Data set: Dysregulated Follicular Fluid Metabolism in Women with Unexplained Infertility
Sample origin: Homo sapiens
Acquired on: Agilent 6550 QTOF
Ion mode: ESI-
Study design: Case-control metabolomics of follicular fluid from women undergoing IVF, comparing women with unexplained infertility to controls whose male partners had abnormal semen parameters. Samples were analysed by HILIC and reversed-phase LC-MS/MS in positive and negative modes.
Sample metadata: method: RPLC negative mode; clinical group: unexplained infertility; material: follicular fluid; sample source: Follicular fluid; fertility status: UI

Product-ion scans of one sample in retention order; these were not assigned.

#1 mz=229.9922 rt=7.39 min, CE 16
INTENSE (> 40 %): 161.012, 162.018, 229.992. MODERATE (10–40 %): 146.017, 161.987, 168.933, 178.012, 185.874, 186.871, 187.842, 209.961, 209.988. FAINT (≤ 10 %): 115.028, 139.991, 141.865, 142.990, 143.857, 147.016, 162.989, 163.016, 172.843, 175.873, 178.986, 182.024, 191.968, 192.991, 194.908, 210.996.

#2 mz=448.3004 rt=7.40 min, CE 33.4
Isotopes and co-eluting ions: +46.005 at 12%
INTENSE (> 40 %): 448.300. MODERATE (10–40 %): 278.981, 331.221, 386.301, 387.302. FAINT (≤ 10 %): 115.073, 146.983, 148.972, 198.963, 216.983, 253.003, 264.985, 280.998, 296.992, 297.166, 302.978, 309.017, 332.227, 340.926, 340.945, 340.976, 366.978, 368.973, 370.961, 370.988, 390.995, 402.277, 405.237.

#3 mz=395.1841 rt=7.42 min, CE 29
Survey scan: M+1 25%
INTENSE (> 40 %): 182.025, 395.182. MODERATE (10–40 %): 114.019. FAINT (≤ 10 %): 113.053, 118.989, 125.016, 132.031, 166.946, 193.118, 199.001, 216.980, 240.984, 260.965, 260.992, 287.995, 290.960, 290.983, 295.956, 306.975, 306.991, 314.980, 318.975, 326.984, 336.977, 354.971, 356.974, 368.965, 378.968.

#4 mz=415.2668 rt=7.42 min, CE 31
INTENSE (> 40 %): 331.221. MODERATE (10–40 %): 115.073, 193.113, 209.109, 272.985, 288.988, 332.219, 354.955, 378.977. FAINT (≤ 10 %): 113.057, 151.036, 191.105, 198.986, 205.099, 205.113, 228.985, 248.991, 268.990, 278.982, 304.977, 308.975, 318.194, 328.976, 333.207, 336.980, 353.002, 387.285, 388.291.

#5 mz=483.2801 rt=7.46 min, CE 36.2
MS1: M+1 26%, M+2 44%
INTENSE (> 40 %): 266.978, 291.973, 310.955, 315.986, 318.964, 322.987, 331.204, 331.223, 369.145, 399.285, 400.279, 448.301, 449.299. MODERATE (10–40 %): 115.072, 116.982, 176.040, 205.115, 208.990, 232.978, 244.978, 254.996, 260.990, 284.143, 336.945, 340.975, 368.116, 427.191, 448.252.

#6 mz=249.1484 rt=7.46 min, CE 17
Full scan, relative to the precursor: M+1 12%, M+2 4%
INTENSE (> 40 %): 249.146. FAINT (≤ 10 %): 102.057, 120.988, 156.901, 160.065, 160.987, 177.976, 180.989, 206.146, 210.975, 210.996, 228.990.

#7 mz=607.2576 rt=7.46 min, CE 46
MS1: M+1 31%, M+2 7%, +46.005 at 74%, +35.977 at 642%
INTENSE (> 40 %): 137.021, 152.045, 167.065, 181.012, 211.058. MODERATE (10–40 %): 121.998, 138.026, 166.992, 168.071, 176.995, 182.014, 196.032, 197.041, 212.058, 216.919, 229.009, 229.977, 230.944, 233.912, 237.096, 238.100, 302.982, 341.006, 380.167, 549.211, 577.213, 592.234, 593.240.

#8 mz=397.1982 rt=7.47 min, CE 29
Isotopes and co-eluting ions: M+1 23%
INTENSE (> 40 %): 182.025, 397.198. MODERATE (10–40 %): 114.019, 183.026, 340.977. FAINT (≤ 10 %): 114.005, 115.025, 130.990, 136.049, 140.991, 155.005, 177.086, 181.018, 190.983, 209.114, 241.984, 272.980, 290.982, 318.992, 320.976, 339.160, 340.162, 340.952, 341.176, 341.209, 360.982, 378.920, 378.979.

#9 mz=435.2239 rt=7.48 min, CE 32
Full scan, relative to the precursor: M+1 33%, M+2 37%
INTENSE (> 40 %): 112.049, 121.012, 154.990, 237.012, 240.985, 266.984, 272.989, 273.065, 290.981, 294.978, 299.976, 318.982, 328.978, 330.974, 356.965, 369.170, 394.986. MODERATE (10–40 %): 131.045, 144.981, 252.955, 252.983, 292.992, 304.973, 319.960, 335.974, 350.977, 389.263, 391.283.

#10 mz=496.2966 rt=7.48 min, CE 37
INTENSE (> 40 %): 271.222. MODERATE (10–40 %): 168.040, 272.226. FAINT (≤ 10 %): 108.982, 110.128, 113.020, 159.002, 169.007, 204.990, 206.984, 224.063, 225.181, 229.990, 230.995, 242.079, 253.204, 256.980, 272.208, 273.010, 278.984, 283.011, 284.992, 292.981, 292.999, 314.981, 316.976, 332.226, 352.980.

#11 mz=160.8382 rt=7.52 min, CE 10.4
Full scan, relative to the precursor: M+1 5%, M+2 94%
INTENSE (> 40 %): 160.838. MODERATE (10–40 %): 108.989, 116.962, 117.015, 118.020, 142.989, 143.008, 143.861, 143.904. FAINT (≤ 10 %): 145.878.

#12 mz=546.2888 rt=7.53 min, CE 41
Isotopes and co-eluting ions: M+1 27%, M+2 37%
INTENSE (> 40 %): 271.222. MODERATE (10–40 %): 272.226. FAINT (≤ 10 %): 168.039, 224.066.

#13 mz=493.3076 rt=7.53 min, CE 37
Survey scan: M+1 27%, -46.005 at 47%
INTENSE (> 40 %): 115.074, 271.221, 331.221, 399.286. MODERATE (10–40 %): 113.022, 224.062, 269.033, 272.226, 273.012, 301.209, 332.225, 343.223, 400.286. FAINT (≤ 10 %): 100.011, 117.086, 132.976, 209.018, 229.022, 231.990, 242.074, 253.206, 264.983, 266.999, 276.975, 293.016, 329.201, 330.210, 414.989.

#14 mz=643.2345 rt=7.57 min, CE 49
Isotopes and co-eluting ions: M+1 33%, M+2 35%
INTENSE (> 40 %): 109.050, 152.995, 153.978, 162.821, 174.984, 181.079, 211.056, 248.967, 263.123, 283.018, 308.947, 345.985, 354.994, 358.427, 365.981, 366.034, 371.001, 404.921, 447.119, 470.913, 564.941, 592.217, 602.327. MODERATE (10–40 %): 313.204, 348.008, 378.966, 384.024, 578.214.

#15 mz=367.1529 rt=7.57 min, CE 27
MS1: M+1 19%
INTENSE (> 40 %): 367.152. MODERATE (10–40 %): 215.993. FAINT (≤ 10 %): 154.885, 162.986, 177.123, 183.000, 186.992, 191.105, 204.991, 215.001, 249.146, 253.987, 272.968, 276.981, 278.967, 292.973, 298.868, 300.986, 308.924, 310.979, 317.005, 322.986, 328.974, 329.086, 330.980, 340.158, 348.984, 350.971.

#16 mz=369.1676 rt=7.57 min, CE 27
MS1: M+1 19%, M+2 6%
INTENSE (> 40 %): 369.168. FAINT (≤ 10 %): 125.000, 128.990, 137.997, 154.870, 165.090, 168.943, 174.994, 177.124, 178.968, 216.959, 216.981, 229.839, 266.984, 282.992, 290.992, 292.975, 293.140, 302.962, 302.981, 304.980, 310.151, 310.961, 310.991, 328.159, 328.978, 343.174, 352.976.

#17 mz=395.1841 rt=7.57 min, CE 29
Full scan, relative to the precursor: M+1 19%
INTENSE (> 40 %): 182.025, 395.183. MODERATE (10–40 %): 114.017, 191.104, 205.135, 341.172, 354.982. FAINT (≤ 10 %): 149.054, 171.003, 175.109, 190.091, 196.975, 214.041, 233.109, 249.147, 290.981, 296.989, 304.979, 326.035, 326.984, 328.966, 330.976, 334.988, 338.980, 355.978, 356.967, 357.033, 378.938.

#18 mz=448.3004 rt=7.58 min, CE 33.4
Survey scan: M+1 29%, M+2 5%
INTENSE (> 40 %): 448.300. MODERATE (10–40 %): 386.302, 387.310. FAINT (≤ 10 %): 109.061, 140.975, 190.965, 190.989, 205.005, 213.126, 219.053, 220.977, 221.149, 228.980, 237.139, 240.978, 256.976, 294.973, 302.963, 314.952, 328.979, 330.973, 331.220, 340.952, 388.252, 388.961, 390.973, 408.969, 410.980.

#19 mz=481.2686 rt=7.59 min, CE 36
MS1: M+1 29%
INTENSE (> 40 %): 113.021, 115.072, 264.985, 329.206, 331.225, 367.149, 448.302. MODERATE (10–40 %): 164.076, 169.043, 199.167, 207.170, 220.968, 222.992, 228.983, 230.955, 252.984, 256.228, 317.206, 318.975, 330.204, 332.196, 340.978, 369.166, 384.283, 386.300, 398.277, 399.285, 448.217.

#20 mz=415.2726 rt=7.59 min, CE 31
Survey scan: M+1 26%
INTENSE (> 40 %): 115.072, 331.222. MODERATE (10–40 %): 290.984, 328.978, 332.223, 378.974, 415.275. FAINT (≤ 10 %): 113.050, 116.075, 123.874, 160.982, 165.123, 190.095, 193.120, 204.975, 208.982, 209.108, 221.109, 249.027, 298.971, 302.203, 309.978, 315.188, 330.969, 331.163, 354.971, 396.966, 396.994.

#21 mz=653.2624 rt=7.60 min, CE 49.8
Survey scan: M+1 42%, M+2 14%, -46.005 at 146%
INTENSE (> 40 %): 137.021, 167.065, 181.011, 211.057, 380.167. MODERATE (10–40 %): 107.901, 120.937, 138.019, 138.030, 139.010, 144.866, 152.037, 153.052, 168.052, 180.991, 182.017, 197.014, 197.036, 212.059, 229.994, 476.934, 548.969, 562.189, 577.207, 592.236, 593.239. FAINT (≤ 10 %): 161.838, 162.835.

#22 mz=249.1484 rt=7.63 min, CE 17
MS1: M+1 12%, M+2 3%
INTENSE (> 40 %): 249.148. FAINT (≤ 10 %): 116.995, 129.011, 182.954, 190.984, 193.122, 198.953, 204.975, 207.105, 233.094, 236.127.

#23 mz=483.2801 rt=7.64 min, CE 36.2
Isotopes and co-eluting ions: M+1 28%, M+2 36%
INTENSE (> 40 %): 148.999, 290.978, 302.980, 331.224, 399.279, 448.303, 449.305. MODERATE (10–40 %): 115.072, 137.021, 154.132, 194.123, 208.057, 219.001, 229.006, 233.986, 236.968, 252.977, 257.007, 276.981, 288.988, 291.992, 316.957, 326.998, 331.185, 346.060, 348.976, 380.973, 397.244.

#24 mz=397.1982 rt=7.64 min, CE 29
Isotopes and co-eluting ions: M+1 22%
INTENSE (> 40 %): 182.024, 397.199. MODERATE (10–40 %): 193.119, 290.981. FAINT (≤ 10 %): 114.021, 124.979, 164.109, 177.090, 178.065, 180.994, 181.998, 183.029, 192.110, 207.135, 209.113, 210.992, 226.049, 229.993, 235.015, 266.984, 285.083, 285.144, 302.985, 308.986, 310.986, 341.170, 356.965, 378.976.

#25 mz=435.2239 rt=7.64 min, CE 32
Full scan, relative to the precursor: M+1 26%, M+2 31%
INTENSE (> 40 %): 101.000, 112.983, 114.992, 120.982, 155.142, 156.104, 164.078, 164.834, 186.997, 193.112, 204.985, 207.134, 213.069, 240.979, 248.977, 266.978, 282.001, 288.981, 290.978, 292.957, 302.965, 306.976, 322.993, 328.980, 330.977, 356.992, 418.971, 419.007.

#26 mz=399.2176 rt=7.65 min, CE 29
INTENSE (> 40 %): 399.213. MODERATE (10–40 %): 182.026, 183.027, 192.109, 193.118, 340.976. FAINT (≤ 10 %): 126.853, 136.048, 137.095, 152.045, 174.996, 177.088, 193.093, 194.125, 205.118, 207.130, 212.994, 273.012, 290.961, 290.983, 302.980, 318.979, 320.989, 325.180, 341.172, 358.986, 378.956, 378.978.

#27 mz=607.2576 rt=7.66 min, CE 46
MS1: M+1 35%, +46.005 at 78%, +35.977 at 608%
INTENSE (> 40 %): 137.022, 167.068, 211.057. MODERATE (10–40 %): 112.983, 113.023, 127.030, 136.998, 138.027, 152.043, 153.050, 166.995, 168.071, 181.009, 184.984, 197.042, 212.041, 212.061, 251.114, 283.024, 324.986, 336.977, 345.987, 348.140, 352.975, 380.149, 380.171, 578.218, 592.237.

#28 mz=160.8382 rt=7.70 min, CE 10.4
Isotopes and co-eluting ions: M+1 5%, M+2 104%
INTENSE (> 40 %): 118.025, 143.843, 160.837. MODERATE (10–40 %): 113.012, 117.027, 135.044, 140.995, 142.988, 143.862. FAINT (≤ 10 %): 114.155, 117.049.

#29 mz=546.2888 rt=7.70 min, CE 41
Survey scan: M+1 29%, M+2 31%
INTENSE (> 40 %): 271.223. MODERATE (10–40 %): 272.225. FAINT (≤ 10 %): 224.061, 272.198, 314.977, 364.977.

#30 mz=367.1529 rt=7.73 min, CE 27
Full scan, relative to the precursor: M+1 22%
INTENSE (> 40 %): 367.152. MODERATE (10–40 %): 348.983. FAINT (≤ 10 %): 125.862, 157.809, 171.063, 191.134, 203.841, 205.005, 213.987, 214.985, 216.945, 244.979, 249.143, 251.971, 273.169, 276.984, 278.978, 282.985, 289.012, 314.977, 316.976, 326.974, 328.000, 328.978, 335.002, 341.190, 346.970, 346.990.

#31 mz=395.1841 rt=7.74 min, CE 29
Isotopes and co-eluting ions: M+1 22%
INTENSE (> 40 %): 182.026, 395.183. FAINT (≤ 10 %): 114.019, 144.942, 146.982, 156.979, 173.939, 177.085, 191.103, 192.108, 193.118, 203.994, 207.125, 229.149, 249.001, 290.984, 316.183, 317.149, 318.975, 323.130, 326.983, 336.984, 337.227, 339.007, 354.955, 354.992, 356.958, 376.974.

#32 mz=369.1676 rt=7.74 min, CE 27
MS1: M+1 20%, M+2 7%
INTENSE (> 40 %): 369.168. FAINT (≤ 10 %): 146.849, 159.946, 170.068, 173.000, 173.999, 213.126, 215.027, 242.985, 245.016, 250.105, 250.150, 252.987, 254.971, 260.993, 272.947, 278.984, 288.847, 291.182, 295.854, 302.976, 304.974, 310.967, 328.945, 328.977, 330.961, 332.981, 348.968.

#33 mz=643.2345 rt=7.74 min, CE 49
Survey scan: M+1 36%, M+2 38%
INTENSE (> 40 %): 137.010, 144.864, 162.068, 184.975, 229.001, 230.273, 242.979, 260.953, 319.001, 346.984, 351.985, 360.986, 385.000, 400.962, 404.978, 479.093. MODERATE (10–40 %): 112.983, 181.001, 304.960, 319.993, 325.086, 329.983, 331.010, 335.992, 370.016, 376.974, 381.016, 388.974.

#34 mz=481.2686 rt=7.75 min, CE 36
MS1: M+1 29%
INTENSE (> 40 %): 113.022, 115.073, 256.231, 290.981, 329.207, 340.977, 448.304. MODERATE (10–40 %): 101.021, 115.001, 117.009, 130.956, 151.000, 168.034, 178.986, 185.017, 217.119, 252.987, 257.235, 263.028, 300.980, 314.983, 331.218, 332.226, 358.996, 376.974, 386.300, 397.265, 399.286.

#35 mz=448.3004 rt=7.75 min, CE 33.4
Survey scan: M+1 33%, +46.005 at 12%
INTENSE (> 40 %): 227.196, 448.299. MODERATE (10–40 %): 113.020, 129.015, 211.264, 386.298, 404.311. FAINT (≤ 10 %): 116.008, 131.986, 144.985, 168.039, 190.069, 190.129, 217.987, 229.988, 250.981, 251.004, 281.988, 288.983, 298.977, 299.981, 321.981, 331.198, 340.992, 388.974, 397.111, 403.290, 404.238.

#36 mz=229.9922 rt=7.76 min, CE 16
INTENSE (> 40 %): 161.012, 229.990. MODERATE (10–40 %): 141.003, 143.860, 161.984, 162.019, 178.968, 183.028, 185.863, 186.874, 187.868, 205.153, 209.984. FAINT (≤ 10 %): 113.001, 114.020, 115.020, 117.030, 133.990, 140.001, 160.982, 170.863, 178.887, 178.985, 182.026, 190.989, 210.964, 210.996, 213.008.

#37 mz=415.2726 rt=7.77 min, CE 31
INTENSE (> 40 %): 115.072, 331.221, 332.224. MODERATE (10–40 %): 116.075, 130.989, 138.925, 144.858, 162.835, 166.050, 168.889, 173.054, 190.989, 203.105, 205.119, 209.113, 228.984, 264.980, 266.980, 288.983, 290.982, 336.986, 352.973, 356.973, 378.969, 386.198, 387.281, 396.968, 396.987.

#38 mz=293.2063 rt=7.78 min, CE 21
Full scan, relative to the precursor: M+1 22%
INTENSE (> 40 %): 111.004, 112.983, 135.005, 135.887, 139.112, 154.026, 171.099, 183.010, 184.991, 185.989, 193.156, 194.992, 195.087, 197.967, 208.996, 209.025, 209.149, 210.034, 210.996, 223.111, 228.986, 236.942, 240.983, 244.981, 253.245, 254.976, 265.080, 266.979.

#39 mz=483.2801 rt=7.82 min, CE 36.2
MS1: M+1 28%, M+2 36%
INTENSE (> 40 %): 115.024, 301.199, 302.972, 340.975, 399.282, 448.295. MODERATE (10–40 %): 113.020, 113.044, 120.984, 149.089, 163.890, 193.118, 227.019, 295.993, 312.984, 317.028, 322.987, 324.980, 328.975, 329.192, 340.951, 358.991, 362.984, 369.165, 396.973, 402.955, 406.972, 449.243.

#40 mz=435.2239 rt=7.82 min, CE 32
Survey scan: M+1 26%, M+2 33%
INTENSE (> 40 %): 101.058, 151.110, 164.832, 192.109, 192.980, 193.122, 206.119, 244.983, 266.979, 268.962, 278.972, 290.980, 294.975, 299.006, 334.977, 370.165, 376.980, 394.976, 396.959, 416.970. MODERATE (10–40 %): 100.943, 145.099, 272.002, 297.983, 308.045, 314.996, 356.971, 397.987.

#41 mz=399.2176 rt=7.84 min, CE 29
INTENSE (> 40 %): 192.111, 399.212. MODERATE (10–40 %): 182.022, 193.120, 207.137, 340.976. FAINT (≤ 10 %): 175.103, 177.085, 183.026, 205.117, 208.144, 211.011, 213.997, 240.988, 245.018, 292.947, 314.981, 318.981, 322.984, 324.140, 324.164, 328.976, 334.992, 339.046, 341.164, 358.988, 360.993, 378.972.

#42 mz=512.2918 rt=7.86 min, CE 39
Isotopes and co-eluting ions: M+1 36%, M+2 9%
INTENSE (> 40 %): 227.197. MODERATE (10–40 %): 228.201. FAINT (≤ 10 %): 224.062, 270.993, 330.975, 340.967, 350.979.

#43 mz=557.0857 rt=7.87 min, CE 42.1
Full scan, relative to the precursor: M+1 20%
INTENSE (> 40 %): 253.022, 273.026, 283.259, 293.031, 313.035, 314.046, 317.013, 333.043. MODERATE (10–40 %): 114.999, 188.988, 205.024, 224.990, 261.008, 272.228, 274.029, 281.237, 282.243, 290.999, 294.040, 296.992, 298.014, 314.023, 333.013, 334.986, 337.024, 347.003, 364.977, 393.001.

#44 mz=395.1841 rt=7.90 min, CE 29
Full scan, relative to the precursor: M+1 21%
INTENSE (> 40 %): 395.182. MODERATE (10–40 %): 182.025. FAINT (≤ 10 %): 113.009, 114.021, 148.049, 154.978, 163.854, 181.001, 190.984, 191.099, 192.108, 203.134, 207.095, 279.964, 280.981, 284.994, 286.991, 288.986, 292.009, 316.976, 334.986, 338.982, 341.158, 357.011, 375.968, 376.973, 378.950, 378.976.

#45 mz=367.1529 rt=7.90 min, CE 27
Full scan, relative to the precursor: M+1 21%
INTENSE (> 40 %): 367.150. MODERATE (10–40 %): 193.123. FAINT (≤ 10 %): 112.983, 121.063, 122.953, 123.070, 146.043, 162.901, 179.097, 213.996, 215.004, 215.102, 216.976, 230.016, 231.172, 233.150, 236.989, 249.151, 250.116, 253.127, 266.942, 269.013, 282.980, 295.135, 324.258, 328.965, 346.986, 348.987.

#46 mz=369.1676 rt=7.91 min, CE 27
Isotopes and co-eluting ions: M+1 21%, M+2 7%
INTENSE (> 40 %): 369.166. FAINT (≤ 10 %): 108.991, 157.043, 165.915, 175.108, 192.114, 194.990, 196.988, 202.991, 205.001, 226.978, 249.007, 250.144, 268.973, 279.181, 279.993, 302.983, 304.946, 304.978, 310.992, 313.097, 321.057, 328.981, 330.964, 350.966, 352.192, 352.950, 352.980.

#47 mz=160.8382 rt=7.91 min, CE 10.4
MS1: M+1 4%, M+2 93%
INTENSE (> 40 %): 118.025, 141.006, 143.863, 160.836. MODERATE (10–40 %): 113.016. FAINT (≤ 10 %): 121.061.

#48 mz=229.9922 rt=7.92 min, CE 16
INTENSE (> 40 %): 161.012, 162.018, 229.991. MODERATE (10–40 %): 115.006, 134.999, 141.008, 142.974, 143.859, 147.017, 147.898, 161.986, 163.024, 177.889, 178.016, 178.979, 182.024, 182.986, 185.871, 186.869, 187.858, 187.868, 190.975, 193.892, 195.897, 209.986, 210.985. FAINT (≤ 10 %): 115.024, 156.977.

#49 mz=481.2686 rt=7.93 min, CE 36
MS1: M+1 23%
INTENSE (> 40 %): 111.040, 115.070, 179.103, 192.985, 249.152, 256.232, 290.984, 328.978, 329.196, 334.981, 340.978, 352.973, 445.193. MODERATE (10–40 %): 183.064, 201.011, 205.115, 206.974, 256.981, 268.979, 311.200, 314.983, 336.980, 356.960, 358.968, 359.038, 369.169, 397.266, 424.937.

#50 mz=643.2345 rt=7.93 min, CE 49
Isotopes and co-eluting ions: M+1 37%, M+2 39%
INTENSE (> 40 %): 105.010, 112.961, 112.983, 115.072, 141.051, 160.997, 171.040, 185.002, 244.978, 268.001, 300.984, 304.973, 316.995, 320.926, 323.012, 326.162, 326.988, 332.962, 332.987, 342.991, 352.979, 354.967, 367.009, 369.032, 397.987, 404.894, 437.983, 441.980.

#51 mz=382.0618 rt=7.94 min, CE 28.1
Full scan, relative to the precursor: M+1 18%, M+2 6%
INTENSE (> 40 %): 229.991. MODERATE (10–40 %): 230.996. FAINT (≤ 10 %): 115.027, 161.013, 161.982, 162.017, 177.085, 193.084, 193.119, 209.984, 231.988, 234.157, 278.982, 322.985, 342.972.
